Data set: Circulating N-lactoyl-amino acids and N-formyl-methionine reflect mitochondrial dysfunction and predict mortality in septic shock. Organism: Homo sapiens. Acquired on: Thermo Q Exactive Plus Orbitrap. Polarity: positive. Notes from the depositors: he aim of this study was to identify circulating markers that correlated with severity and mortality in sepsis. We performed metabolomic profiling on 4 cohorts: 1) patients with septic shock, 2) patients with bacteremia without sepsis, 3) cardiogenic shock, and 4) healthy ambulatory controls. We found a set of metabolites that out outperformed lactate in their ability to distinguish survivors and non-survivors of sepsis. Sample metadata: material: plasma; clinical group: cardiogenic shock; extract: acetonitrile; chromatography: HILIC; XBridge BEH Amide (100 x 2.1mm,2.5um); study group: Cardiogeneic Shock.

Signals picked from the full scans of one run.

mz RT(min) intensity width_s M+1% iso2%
560.306 4.08 3.5e5 5 - -
206.095 4.08 3.4e5 7 - -
176.069 4.08 3.3e5 8 - -
587.286 4.08 2.8e5 9 41 -
170.060 4.08 2.7e5 7 - -
196.108 4.08 2.3e5 7 - -
117.057 4.08 2.2e5 7 - -
160.076 4.08 2.1e5 10 - -
475.132 4.08 1.7e5 7 - -
607.312 4.08 1.7e5 12 - -
431.168 4.08 1.5e5 5 - -
353.170 4.08 1.3e5 8 - -
189.068 4.08 1.2e5 7 - -
183.102 4.08 1.2e5 6 - -
221.092 4.08 1.0e5 8 - -
670.405 4.08 7.0e4 5 - -
144.081 4.10 1.0e6 8 10 -
311.123 4.10 5.6e5 6 - -
200.139 4.10 2.8e5 12 - -
166.073 4.10 2.5e5 7 - -
115.039 4.10 2.4e5 7 - -
166.111 4.10 2.4e5 7 - -
515.315 4.10 2.2e5 7 - -
333.105 4.10 1.9e5 6 - -
470.228 4.10 1.8e5 8 - -
148.076 4.10 1.7e5 8 - -
120.095 4.10 1.3e5 5 - -
97.028 4.10 1.3e5 8 - -
782.568 4.10 1.2e5 15 73 -
85.040 4.10 1.2e5 11 - -
765.332 4.10 1.2e5 13 - -
271.074 4.10 1.2e5 5 - -
268.104 4.10 1.2e5 5 - -
378.240 4.10 8.8e4 20 - -
156.102 4.10 7.8e4 6 - -
427.207 4.10 7.0e4 9 - -
759.285 4.10 6.9e4 11 - -
787.601 4.10 6.7e4 18 - -
623.306 4.10 6.3e4 13 - -
190.086 4.12 8.3e5 7 - -
306.985 4.12 6.0e5 6 - -
609.327 4.12 4.6e5 9 35 -
77.038 4.12 3.3e5 7 - -
453.151 4.12 3.3e5 8 33 -
615.314 4.12 2.4e5 9 44 -
102.046 4.12 2.3e5 6 - -
668.399 4.12 2.0e5 6 - -
489.093 4.12 2.0e5 6 - -
321.180 4.12 1.6e5 12 - -
367.063 4.12 1.5e5 6 - -
119.073 4.12 1.4e5 7 - -
74.023 4.12 1.2e5 6 - -
79.054 4.12 1.2e5 6 - -
784.583 4.12 1.1e5 15 - -
676.326 4.12 1.0e5 18 - -
628.341 4.12 9.2e4 15 - -
496.339 4.12 9.1e4 13 - -
355.186 4.12 7.2e4 9 - -
655.296 4.12 7.2e4 16 - -
155.082 4.12 6.6e4 14 - -
167.083 4.14 9.8e5 6 - -
94.065 4.14 9.7e5 8 10 -
91.054 4.14 9.7e5 6 7 -
175.079 4.14 9.6e5 6 - -
136.076 4.14 7.9e5 8 - -
185.056 4.14 6.6e5 9 10 -
183.076 4.14 6.4e5 6 - -
617.330 4.14 6.1e5 7 29 -
85.028 4.14 4.7e5 8 - -
207.112 4.14 4.4e5 7 - -
198.062 4.14 4.1e5 6 - -
275.123 4.14 4.1e5 6 - -
247.048 4.14 3.4e5 6 - -
659.328 4.14 3.0e5 15 - -
93.070 4.14 2.8e5 7 - -
450.082 4.14 2.8e5 5 - -
833.478 4.14 2.0e5 7 49 -
760.583 4.14 1.9e5 14 39 -
297.105 4.14 1.5e5 6 - -
641.317 4.14 1.5e5 14 34 -
666.384 4.14 1.4e5 8 - -
115.075 4.14 1.4e5 7 - -
105.070 4.14 1.3e5 7 - -
174.055 4.14 1.3e5 8 - -
203.053 4.14 1.3e5 14 - -
206.045 4.14 1.3e5 10 - -
516.273 4.14 1.2e5 6 - -
625.322 4.14 1.1e5 16 - -
570.320 4.14 1.1e5 6 - -
513.267 4.14 1.1e5 6 - -
191.085 4.14 1.1e5 6 - -
104.062 4.14 9.1e4 5 - -
761.300 4.14 8.6e4 12 - -
475.247 4.14 8.5e4 5 - -
301.154 4.14 8.4e4 13 - -
473.117 4.14 6.8e4 10 - -
126.091 4.14 6.6e4 42 - -
200.092 4.14 6.0e4 24 - -
810.598 4.14 6.0e4 14 - -
794.467 4.16 1.1e6 6 55 -
130.050 4.16 9.7e5 7 - -
210.050 4.16 9.5e5 9 8 -
86.060 4.16 9.0e5 7 - -
651.370 4.16 8.8e5 6 36 -
160.097 4.16 8.5e5 5 - -
326.159 4.16 7.6e5 6 14 -
513.299 4.16 7.3e5 9 30 -
451.135 4.16 5.7e5 12 28 -
319.069 4.16 4.8e5 5 - -
385.142 4.16 4.0e5 5 - -
446.192 4.16 3.4e5 5 - -
399.325 4.16 3.3e5 6 - -
758.569 4.16 3.2e5 18 57 -
214.143 4.16 3.0e5 10 - -
253.056 4.16 3.0e5 8 - -
673.352 4.16 2.6e5 7 37 -
417.336 4.16 2.6e5 6 30 -
477.213 4.16 2.4e5 12 28 -
381.315 4.16 2.0e5 7 - -
261.094 4.16 1.9e5 16 - -
234.167 4.16 1.8e5 6 - -
163.086 4.16 1.7e5 7 - -
339.166 4.16 1.7e5 5 - -
330.165 4.16 1.7e5 5 - -
290.134 4.16 1.3e5 6 - -
158.117 4.16 1.2e5 10 - -
359.124 4.16 1.2e5 39 - -
371.123 4.16 1.1e5 7 - -
228.026 4.16 1.0e5 9 - -
236.171 4.16 1.0e5 6 - -
229.154 4.16 8.0e4 16 - -
203.066 4.16 7.1e4 26 - -
226.024 4.16 6.6e4 7 - -
314.149 4.16 5.9e4 30 - -
242.045 4.17 5.9e5 6 - -
406.116 4.17 2.8e5 5 - -
629.389 4.17 2.7e5 7 42 44
154.061 4.17 2.5e5 6 - -
233.151 4.17 1.2e5 7 - -
135.003 4.17 1.1e5 13 - -
263.110 4.17 1.1e5 5 - -
654.228 4.17 1.1e5 9 - -
203.139 4.17 1.0e5 7 - -
173.081 4.17 1.0e5 6 - -
608.315 4.17 1.0e5 11 - -
508.311 4.17 8.7e4 6 - -
826.020 4.17 8.4e4 23 - -
644.399 4.17 8.4e4 12 - -
671.061 4.17 8.1e4 7 - -
479.201 4.17 6.6e4 20 - -
268.009 4.17 6.3e4 5 - -
256.118 4.19 6.2e5 7 16 -
201.051 4.19 2.3e5 7 - -
244.092 4.19 6.8e4 6 - -
173.092 4.21 5.3e5 9 9 -
664.368 4.21 2.5e5 8 36 -
444.222 4.21 1.9e5 7 - -
154.050 4.21 1.4e5 6 - -
219.097 4.21 1.3e5 7 - -
284.064 4.21 1.3e5 6 - -
189.159 4.21 1.3e5 8 - -
226.082 4.21 1.1e5 9 - -
287.160 4.21 8.5e4 10 - -
575.335 4.21 7.7e4 5 - -
182.092 4.21 7.7e4 5 - -
402.233 4.21 7.4e4 5 - -
142.061 4.21 6.8e4 25 - -
130.097 4.21 6.8e4 7 - -
481.217 4.21 6.0e4 10 - -
304.161 4.23 6.7e5 8 13 19
304.211 4.23 6.2e5 11 19 -
161.092 4.23 3.4e5 6 - -
693.333 4.23 3.1e5 7 45 -
326.146 4.23 2.8e5 7 - -
760.483 4.23 2.7e5 5 46 -
511.283 4.23 2.5e5 8 30 -
197.053 4.23 2.5e5 6 - -
212.991 4.23 1.8e5 5 - -
344.194 4.23 1.8e5 9 - -
223.020 4.23 1.7e5 7 - -
112.051 4.23 1.6e5 11 - -
235.019 4.23 1.6e5 5 - -
219.035 4.23 1.5e5 5 - -
727.984 4.23 1.5e5 5 - -
217.118 4.23 1.5e5 6 - -
660.331 4.23 1.4e5 13 - -
136.037 4.23 1.3e5 5 - -
786.599 4.23 1.3e5 18 - -
191.010 4.23 7.0e4 5 - -
489.299 4.25 6.3e5 7 26 -
176.066 4.25 5.7e5 5 - -
188.092 4.25 3.1e5 5 - -
643.333 4.25 2.5e5 9 39 -
675.322 4.25 1.9e5 15 - -
620.400 4.25 1.8e5 7 33 -
159.076 4.25 1.6e5 7 - -
274.165 4.25 1.4e5 6 - -
237.087 4.25 1.3e5 6 - -
113.071 4.25 1.2e5 13 - -
358.207 4.25 1.1e5 5 - -
170.081 4.25 1.1e5 8 - -
657.312 4.25 1.1e5 16 - -
190.107 4.25 1.1e5 8 - -
256.104 4.25 8.7e4 6 - -
403.189 4.25 8.0e4 6 - -
645.348 4.25 7.9e4 12 - -
673.306 4.25 6.5e4 13 - -
639.301 4.25 6.0e4 5 - -
257.074 4.27 8.6e5 6 12 -
191.081 4.27 3.8e5 8 - -
176.029 4.27 3.5e5 6 - -
273.048 4.27 3.0e5 6 - -
154.084 4.27 2.9e5 8 - -
184.064 4.27 2.0e5 6 - -
150.077 4.27 1.9e5 8 - -
286.114 4.27 1.6e5 10 - -
314.180 4.27 1.5e5 5 - -
172.119 4.27 1.1e5 32 - -
402.284 4.27 9.2e4 7 - -
691.317 4.27 9.1e4 7 - -
242.051 4.27 7.7e4 5 - -
217.068 4.27 6.7e4 9 - -
366.187 4.27 6.6e4 5 - -
477.262 4.29 5.5e5 6 23 -
137.068 4.29 4.3e5 8 - -
90.055 4.29 1.8e5 6 - -
132.066 4.29 1.7e5 8 - -
640.368 4.29 1.5e5 6 38 -
97.076 4.29 1.4e5 14 - -
276.144 4.29 6.4e4 5 - -
117.114 4.29 6.1e4 10 - -
103.050 4.29 6.0e4 23 - -
224.064 4.29 5.6e4 5 - -
230.138 4.31 5.9e5 7 11 -
283.032 4.31 4.6e5 8 - -
190.155 4.31 2.1e5 7 - -
127.050 4.31 1.8e5 7 - -
202.108 4.31 1.4e5 6 - -
339.191 4.31 1.3e5 6 - -
327.155 4.31 1.2e5 7 - -
70.065 4.31 9.3e4 11 - -
260.149 4.31 9.0e4 6 - -
277.104 4.31 8.7e4 6 - -
371.032 4.31 8.2e4 8 - -
213.063 4.31 6.7e4 8 - -
192.102 4.31 6.5e4 5 - -
245.077 4.33 8.8e5 6 9 -
289.040 4.33 6.0e5 7 10 -
487.283 4.33 3.4e5 6 28 -
618.384 4.33 3.2e5 7 31 -
209.055 4.33 2.9e5 6 - -
533.110 4.33 2.6e5 6 24 -
224.100 4.33 2.4e5 10 - -
255.134 4.33 1.5e5 7 - -
174.112 4.33 1.5e5 8 - -
223.107 4.33 1.5e5 7 - -
253.128 4.33 1.4e5 5 - -
270.154 4.33 1.2e5 5 - -
179.045 4.33 1.2e5 6 - -
71.060 4.33 1.1e5 12 - -
147.047 4.33 1.0e5 6 - -
511.128 4.33 1.0e5 5 - -
305.014 4.33 8.8e4 6 - -
555.091 4.33 7.1e4 5 - -
265.043 4.33 7.0e4 6 - -
396.072 4.33 5.7e4 5 - -
168.077 4.35 8.0e5 12 7 -
215.064 4.35 5.7e5 6 - -
263.139 4.35 3.9e5 7 17 -
203.116 4.35 3.3e5 8 - -
96.081 4.35 1.7e5 7 - -
546.254 4.35 1.7e5 6 - -
336.105 4.35 1.6e5 5 - -
193.082 4.35 1.5e5 7 - -
473.064 4.35 1.4e5 8 - -
162.022 4.35 1.3e5 5 - -
400.269 4.35 1.3e5 10 - -
288.180 4.35 1.2e5 17 - -
481.258 4.35 1.1e5 7 - -
258.074 4.35 1.0e5 5 - -
231.170 4.35 1.0e5 14 - -
231.038 4.35 8.8e4 6 - -
551.209 4.35 8.7e4 6 - -
205.082 4.35 8.5e4 6 - -
606.348 4.35 8.2e4 10 - -
227.102 4.35 6.2e4 5 - -
480.185 4.35 6.0e4 6 - -
314.123 4.37 5.0e5 6 16 -
220.129 4.37 3.1e5 8 - -
615.373 4.37 2.6e5 7 52 -
682.378 4.37 1.3e5 7 42 -
138.091 4.37 8.3e4 6 - -
233.113 4.37 7.5e4 5 - -
579.352 4.37 6.1e4 5 - -
632.400 4.39 3.7e5 8 36 -
637.355 4.39 3.6e5 8 43 11
610.359 4.39 3.0e5 11 36 -
385.310 4.39 2.5e5 6 27 -
403.320 4.39 2.3e5 7 31 -
209.102 4.39 2.1e5 5 - -
159.113 4.39 2.1e5 10 - -
174.124 4.39 2.0e5 10 - -
158.129 4.39 1.6e5 10 - -
772.446 4.39 1.0e5 6 - -
253.100 4.39 6.8e4 6 - -
305.043 4.39 6.5e4 5 - -
445.217 4.39 6.1e4 6 - -
321.180 4.41 6.5e5 6 19 -
165.013 4.41 4.4e5 7 - -
243.134 4.41 4.3e5 7 12 -
284.064 4.41 3.6e5 7 - -
188.128 4.41 3.4e5 11 10 -
305.086 4.41 3.1e5 5 - -
274.165 4.41 2.5e5 6 - -
746.467 4.41 2.4e5 6 50 -
277.089 4.41 2.0e5 7 - -
327.068 4.41 1.9e5 5 - -
247.105 4.41 1.9e5 7 - -
279.134 4.41 1.2e5 6 - -
129.055 4.41 1.0e5 5 - -
237.087 4.41 1.0e5 7 - -
479.242 4.41 9.6e4 7 - -
243.074 4.41 8.8e4 7 - -
228.994 4.41 8.5e4 5 - -
216.098 4.41 5.8e4 8 - -
144.065 4.43 1.1e6 7 6 -
80.049 4.43 5.8e5 152 - -
330.158 4.43 5.4e5 6 - -
176.066 4.43 5.0e5 7 - -
181.053 4.43 3.8e5 6 - -
677.338 4.43 3.7e5 11 38 -
337.175 4.43 3.4e5 12 18 -
275.123 4.43 3.0e5 8 - -
256.129 4.43 2.5e5 6 - -
452.275 4.43 2.4e5 5 - -
171.113 4.43 2.4e5 7 - -
463.283 4.43 2.1e5 7 - -
257.116 4.43 2.1e5 5 - -
319.165 4.43 1.9e5 6 - -
134.108 4.43 1.7e5 7 - -
104.992 4.43 1.7e5 36 - -
627.338 4.43 1.6e5 8 - -
197.078 4.43 1.4e5 6 - -
661.344 4.43 1.3e5 8 43 -
317.149 4.43 8.0e4 11 - -
172.083 4.43 8.0e4 5 - -
343.162 4.43 7.6e4 6 - -
549.320 4.43 7.1e4 7 - -
485.267 4.43 6.3e4 6 - -
604.332 4.43 5.8e4 8 - -
763.316 4.43 5.5e4 10 - -
205.154 4.45 9.9e5 7 11 -
158.081 4.45 7.1e5 6 9 -
237.019 4.45 6.8e5 7 - -
134.106 4.45 3.7e5 7 - -
133.099 4.45 3.1e5 7 - -
140.070 4.45 2.3e5 6 - -
80.948 4.45 2.1e5 14 - -
279.004 4.45 1.6e5 6 - -
176.092 4.45 1.5e5 7 - -
98.060 4.45 1.3e5 10 - -
297.105 4.45 1.2e5 7 - -
231.134 4.45 1.2e5 6 - -
159.149 4.45 1.2e5 11 - -
180.063 4.45 1.1e5 6 - -
419.101 4.45 1.1e5 5 - -
200.063 4.45 8.3e4 5 - -
99.044 4.45 8.0e4 7 - -
115.075 4.45 7.4e4 5 - -
673.306 4.45 6.2e4 10 - -
382.244 4.45 6.0e4 5 - -
488.240 4.45 5.7e4 5 - -
148.097 4.47 9.4e5 6 7 -
215.102 4.47 9.1e5 7 9 -
164.070 4.47 7.1e5 8 8 -
172.097 4.47 7.0e5 7 - -
475.247 4.47 3.4e5 7 23 -
455.286 4.47 2.9e5 6 - -
156.065 4.47 2.6e5 6 - -
433.874 4.47 1.5e5 6 - -
261.144 4.47 1.3e5 5 - -
324.191 4.47 1.2e5 6 - -
196.058 4.47 9.9e4 8 - -
174.076 4.47 8.7e4 8 - -
392.095 4.47 7.5e4 7 - -
131.082 4.47 6.6e4 14 - -
182.081 4.49 7.7e5 10 10 -
88.076 4.49 5.7e5 65 - -
206.040 4.49 4.5e5 6 - -
346.173 4.49 3.9e5 7 18 -
157.072 4.49 3.8e5 7 - -
353.191 4.49 2.9e5 7 - -
242.113 4.49 2.3e5 6 - -
185.042 4.49 2.1e5 5 - -
140.037 4.49 2.1e5 6 - -
186.112 4.49 2.0e5 6 - -
179.054 4.49 1.7e5 6 - -
442.135 4.49 1.6e5 7 - -
381.099 4.49 1.5e5 6 - -
120.066 4.49 1.3e5 4 - -
